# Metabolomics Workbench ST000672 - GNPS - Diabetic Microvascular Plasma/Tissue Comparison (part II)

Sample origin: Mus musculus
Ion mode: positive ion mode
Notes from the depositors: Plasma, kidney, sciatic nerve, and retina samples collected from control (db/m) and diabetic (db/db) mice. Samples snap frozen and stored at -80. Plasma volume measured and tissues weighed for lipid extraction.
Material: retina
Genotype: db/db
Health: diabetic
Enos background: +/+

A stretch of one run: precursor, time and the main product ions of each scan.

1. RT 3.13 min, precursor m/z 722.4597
503.3719 / 999
539.3694 / 174
644.3873 / 866
663.3598 / 327
704.4444 / 89

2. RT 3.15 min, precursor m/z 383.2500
323.2253 / 999
341.2375 / 26
383.2535 / 252

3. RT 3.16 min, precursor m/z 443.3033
256.2633 / 23
309.2087 / 244
323.2252 / 999
341.2364 / 41
383.2489 / 132
383.2810 / 64
425.3712 / 75

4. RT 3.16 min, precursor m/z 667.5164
309.2091 / 214
323.2249 / 257
341.2331 / 9
353.2313 / 7
383.2459 / 47
607.4954 / 227
665.3745 / 5
667.5164 / 999

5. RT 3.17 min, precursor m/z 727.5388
309.2087 / 143
323.2258 / 119
383.2491 / 52
443.2672 / 148
607.4963 / 170
667.5168 / 999
727.5401 / 83

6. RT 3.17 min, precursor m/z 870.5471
184.0727 / 117
341.3060 / 9
693.4695 / 12
711.4950 / 23
729.4877 / 13
744.4307 / 6
752.4881 / 5
764.5244 / 7
780.5060 / 6
780.5324 / 9
794.4890 / 12
798.5057 / 6
808.5344 / 7
816.5109 / 6
824.5037 / 9
834.4908 / 17
834.5237 / 6
836.5082 / 28
852.5219 / 118
867.7572 / 10
870.5420 / 999

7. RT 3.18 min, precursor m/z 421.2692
113.0005 / 210
169.0269 / 913
175.1462 / 22
221.0522 / 55
256.9429 / 27
256.9938 / 20
285.9773 / 28
309.1982 / 29
312.9971 / 55
326.0383 / 200
338.2037 / 30
339.2020 / 238
341.2659 / 31
344.0619 / 23
358.3098 / 23
363.2150 / 32
386.3527 / 57
421.2720 / 999

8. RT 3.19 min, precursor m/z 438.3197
113.0008 / 157
169.0260 / 799
253.2518 / 23
419.9311 / 21
421.2708 / 999

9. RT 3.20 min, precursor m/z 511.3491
59.0641 / 141
89.1201 / 6
104.1084 / 7
184.0694 / 13
184.0754 / 39
227.0633 / 24
256.2578 / 10
317.1949 / 17
331.2236 / 29
389.2510 / 32
391.2509 / 67
407.2596 / 13
451.2928 / 58
451.3160 / 34
509.7480 / 29
511.3519 / 999

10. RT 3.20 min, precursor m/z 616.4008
79.0569 / 12
81.0709 / 6
133.0713 / 6
151.0759 / 27
225.1112 / 108
263.0694 / 6
294.3120 / 49
305.0712 / 9
307.3007 / 18
348.1042 / 29
392.2901 / 235
452.2072 / 11
475.3844 / 81
493.3342 / 8
495.2986 / 15
496.1925 / 87
496.2492 / 11
556.3444 / 32
581.1952 / 8
581.4249 / 12
598.3777 / 8
616.3943 / 999

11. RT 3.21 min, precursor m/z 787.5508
184.0694 / 49
309.2109 / 88
367.2817 / 71
383.2533 / 48
397.2906 / 46
401.2568 / 38
443.2570 / 999
503.1843 / 40
635.5073 / 124
646.4725 / 83
667.5148 / 149
669.4391 / 28
700.4620 / 36
727.3694 / 70
727.4393 / 130
727.5338 / 198
728.3810 / 29
729.4499 / 52
753.5003 / 60
769.4362 / 30
769.4913 / 30
787.5498 / 248

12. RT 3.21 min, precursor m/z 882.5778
184.0731 / 74
341.3090 / 31
385.2598 / 15
385.2820 / 15
425.3211 / 24
679.4866 / 48
697.5035 / 119
697.5291 / 22
723.4385 / 55
741.4655 / 68
741.4992 / 13
795.4571 / 25
822.4495 / 23
823.4232 / 25
846.4800 / 30
846.5421 / 26
846.5720 / 20
864.4658 / 44
864.5050 / 39
864.5631 / 127
864.6050 / 16
882.5712 / 999
